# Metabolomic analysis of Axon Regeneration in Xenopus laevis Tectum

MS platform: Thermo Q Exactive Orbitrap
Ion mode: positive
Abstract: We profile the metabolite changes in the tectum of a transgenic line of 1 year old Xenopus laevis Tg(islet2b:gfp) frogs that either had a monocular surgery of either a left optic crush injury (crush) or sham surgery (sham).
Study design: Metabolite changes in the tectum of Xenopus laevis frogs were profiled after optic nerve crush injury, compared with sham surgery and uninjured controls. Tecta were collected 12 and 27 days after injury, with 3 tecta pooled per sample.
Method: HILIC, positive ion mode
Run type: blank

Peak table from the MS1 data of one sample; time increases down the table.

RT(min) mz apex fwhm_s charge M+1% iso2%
3.04 87.1000 2.7e5 3 - - -
3.04 361.3638 2.4e5 3 - - -
3.04 328.2312 2.1e5 3 1 17 -
3.04 308.2416 1.9e5 3 - - -
3.04 368.4233 1.8e5 3 - - -
3.04 258.2778 1.7e5 3 - - -
3.04 284.3363 1.7e5 5 - - -
3.04 203.1744 1.7e5 3 - - -
3.04 348.3242 1.6e5 3 1 21 -
3.04 284.3231 1.5e5 3 1 25 -
3.04 101.1073 1.5e5 3 - - -
3.04 296.2416 1.3e5 4 - - -
3.04 378.1961 1.3e5 3 1 36 -
3.04 336.2725 1.2e5 3 1 19 -
3.04 320.2930 1.2e5 3 1 23 -
3.04 234.2035 1.2e5 3 - - -
3.04 372.2573 1.1e5 3 1 20 -
3.04 82.0528 1.1e5 3 - - -
3.04 132.1014 9.0e4 3 - - -
3.04 533.3853 8.8e4 3 - - -
3.04 472.3610 8.7e4 3 - - -
3.04 296.2930 8.4e4 3 - - -
3.04 284.3425 7.6e4 4 - - -
3.04 365.1553 7.4e4 3 - - -
3.04 752.5122 7.2e4 3 1 39 -
3.04 119.1176 7.2e4 4 - - -
3.04 597.3369 7.0e4 3 - - -
3.04 416.2833 7.0e4 3 - - -
3.04 264.0910 6.9e4 3 - - -
3.04 409.1813 6.9e4 3 - - -
3.04 230.2467 6.7e4 3 - - -
3.04 587.2716 6.4e4 3 - - -
3.04 321.1293 6.4e4 3 - - -
3.04 553.3108 6.0e4 3 - - -
3.04 115.1228 5.8e4 4 - - -
3.04 321.2910 5.6e4 3 - - -
3.04 641.3628 5.6e4 4 - - -
3.04 489.3593 5.6e4 4 - - -
3.04 302.2828 5.5e4 3 - - -
3.04 279.0830 5.5e4 3 - - -
3.04 460.3093 5.3e4 4 - - -
3.04 631.2977 5.3e4 4 - - -
3.04 608.3823 5.2e4 3 - - -
3.04 258.3052 5.2e4 3 - - -
3.04 277.1035 5.1e4 3 - - -
3.04 350.1649 5.1e4 4 - - -
3.04 327.3798 5.0e4 3 - - -
3.04 183.1614 5.0e4 4 - - -
3.04 477.3077 4.9e4 4 - - -
3.04 286.3090 4.7e4 3 - - -
3.04 509.2851 4.7e4 3 - - -
3.04 330.3137 4.7e4 3 - - -
3.04 284.4573 4.7e4 3 - - -
3.04 209.2003 4.6e4 3 - - -
3.04 287.3393 4.6e4 3 - - -
3.04 516.3871 4.5e4 3 - - -
3.04 342.3348 4.3e4 3 - - -
3.04 796.5379 4.3e4 3 - - -
3.04 625.3891 4.3e4 4 - - -
3.04 340.2561 4.2e4 3 - - -
3.10 88.1122 2.3e5 2 - - -
3.10 81.0450 1.5e5 3 - - -
3.12 113.1071 4.0e5 4 - - -
3.12 146.1168 3.9e5 3 - - -
3.12 167.1535 2.1e5 3 - - -
3.15 282.3142 4.6e5 5 1 20 -
3.15 217.1036 3.9e5 4 1 8 -
3.15 263.0876 3.7e5 12 1 19 5
3.15 228.2675 3.4e5 10 1 16 -
3.15 273.1659 2.7e5 4 1 12 -
3.15 305.1555 2.3e5 12 1 14 -
3.15 346.3086 2.2e5 13 - - -
3.15 261.1295 2.2e5 4 1 10 -
3.15 132.1014 1.9e5 4 - - -
3.15 144.9815 1.8e5 4 - - -
3.15 203.1745 1.7e5 8 1 11 -
3.15 318.2776 1.6e5 12 1 21 -
3.15 116.1068 1.5e5 4 - - -
3.15 155.1536 1.4e5 12 - - -
3.15 242.2830 1.3e5 13 1 16 -
3.15 277.1127 1.2e5 12 1 24 -
3.15 270.2778 1.2e5 11 1 17 -
3.15 313.1969 1.1e5 11 - - -
3.15 312.2880 1.1e5 10 - - -
3.15 119.1176 1.0e5 4 - - -
3.15 296.2931 9.1e4 8 1 18 -
3.15 270.3141 8.0e4 13 1 22 -
3.15 331.2073 8.0e4 6 - - -
3.15 147.1202 7.8e4 4 - - -
3.15 365.1553 7.1e4 5 - - -
3.15 114.1105 6.7e4 8 - - -
3.15 255.1554 6.7e4 4 - - -
3.15 148.0961 6.6e4 9 - - -
3.15 146.9796 6.3e4 5 - - -
3.15 168.1568 6.3e4 4 - - -
3.15 129.1382 6.3e4 5 - - -
3.15 641.3628 6.2e4 5 - - -
3.15 493.3111 6.2e4 13 1 30 -
3.15 228.2312 6.2e4 10 - - -
3.15 321.1292 6.1e4 4 - - -
3.15 239.1477 5.9e4 4 - - -
3.15 122.0961 5.8e4 4 - - -
3.15 155.1437 5.8e4 5 - - -
3.15 597.3368 5.7e4 9 - - -
3.15 553.3109 5.6e4 6 1 32 -
3.15 144.1377 5.4e4 10 - - -
3.15 172.1688 5.2e4 9 - - -
3.15 277.1036 5.0e4 4 - - -
3.15 160.1325 4.9e4 5 - - -
3.15 631.2977 4.9e4 8 - - -
3.15 302.2829 4.9e4 4 - - -
3.15 409.1813 4.8e4 9 - - -
3.15 330.3136 4.7e4 5 - - -
3.15 453.2071 4.7e4 5 - - -
3.15 587.2718 4.6e4 5 - - -
3.15 186.1843 4.2e4 7 - - -
3.17 111.0915 3.7e5 10 1 6 -
3.17 97.0761 3.5e5 4 1 4 -
3.17 81.0450 3.2e5 4 - - -
3.17 95.0605 3.0e5 4 1 5 -
3.17 118.1224 2.7e5 10 1 7 -
3.17 123.0788 2.6e5 4 - - -
3.17 69.0452 2.3e5 4 - - -
3.17 87.0919 1.9e5 4 - - -
3.17 87.1000 1.7e5 3 - - -
3.17 101.1074 1.4e5 4 - - -
3.17 114.1275 1.1e5 13 - - -
3.17 103.0947 1.1e5 7 - - -
3.17 251.1841 9.9e4 9 - - -
3.17 90.0915 7.2e4 4 - - -
3.17 97.0397 7.1e4 4 - - -
3.17 91.0542 6.2e4 12 - - -
3.17 88.0759 6.1e4 4 - - -
3.17 291.2147 5.4e4 5 - - -
3.17 94.0652 5.2e4 6 - - -
3.17 374.3397 4.5e4 12 - - -
3.17 102.0550 4.3e4 4 - - -
3.23 130.1586 4.2e5 10 - - -
3.23 195.1483 2.4e5 9 1 10 -
3.23 208.1170 1.9e5 9 1 10 -
3.23 155.1172 1.7e5 6 1 8 -
3.23 127.1226 1.6e5 10 - - -
3.23 258.2779 1.5e5 11 1 16 -
3.23 337.1446 1.4e5 5 1 21 -
3.23 193.1327 1.2e5 10 - - -
3.23 215.1244 1.0e5 5 - - -
3.23 195.1218 8.6e4 10 - - -
3.23 143.1173 8.0e4 7 - - -
3.23 230.2467 7.3e4 10 - - -
3.23 312.3609 6.8e4 13 - - -
3.23 320.2931 6.6e4 11 - - -
3.23 210.1326 5.5e4 5 - - -
3.23 334.2854 4.7e4 10 - - -
3.23 173.0777 4.6e4 5 - - -
3.24 324.1496 3.7e5 5 1 20 -
3.24 240.1794 1.8e5 10 1 10 -
3.24 296.2417 1.2e5 6 - - -
3.24 284.3231 1.1e5 4 - - -
3.24 250.2001 1.0e5 6 - - -
3.24 212.1483 8.7e4 10 - - -
3.24 278.2314 5.0e4 5 - - -
3.24 272.2933 4.4e4 10 - - -
3.24 314.3231 4.2e4 10 - - -
3.27 87.1000 9.6e4 2 - - -
3.27 103.0947 4.7e4 2 - - -
3.28 69.0452 4.1e5 3 - - -
3.28 88.1123 3.6e5 2 - - -
3.28 576.4081 3.5e5 4 1 32 -
3.28 81.0450 3.3e5 3 - - -
3.28 353.1435 3.3e5 14 1 30 -
3.28 620.4342 3.2e5 4 - - -
3.28 532.3820 3.0e5 4 - - -
3.28 95.0605 3.0e5 3 - - -
3.28 328.2315 3.0e5 3 1 15 -
3.28 97.0761 2.9e5 3 - - -
3.28 79.9901 2.6e5 3 - - -
3.28 372.2575 2.6e5 3 1 14 -
3.28 313.3197 2.5e5 7 - - -
3.28 284.2055 2.5e5 6 - - -
3.28 123.0788 2.4e5 3 - - -
3.28 308.2416 2.4e5 6 1 14 -
3.28 353.1840 2.2e5 6 1 14 -
3.28 378.1962 2.1e5 5 1 30 -
3.28 416.2835 2.0e5 3 1 16 -
3.28 520.3306 1.9e5 3 - - -
3.28 488.3558 1.8e5 7 - - -
3.28 84.0640 1.5e5 3 - - -
3.28 115.1228 1.4e5 3 - - -
3.28 708.4862 1.4e5 4 1 48 -
3.28 460.3095 1.2e5 3 - - -
3.28 285.3268 1.1e5 6 - - -
3.28 348.3243 9.8e4 13 - - -
3.28 516.3872 9.7e4 3 - - -
3.28 336.2727 9.5e4 6 1 22 -
3.28 698.4213 9.0e4 4 - - -
3.28 101.1074 8.9e4 3 - - -
3.28 564.3566 8.8e4 4 1 25 -
3.28 472.3612 8.5e4 3 1 39 -
3.28 481.2598 8.2e4 4 - - -
3.28 102.0550 8.0e4 3 - - -
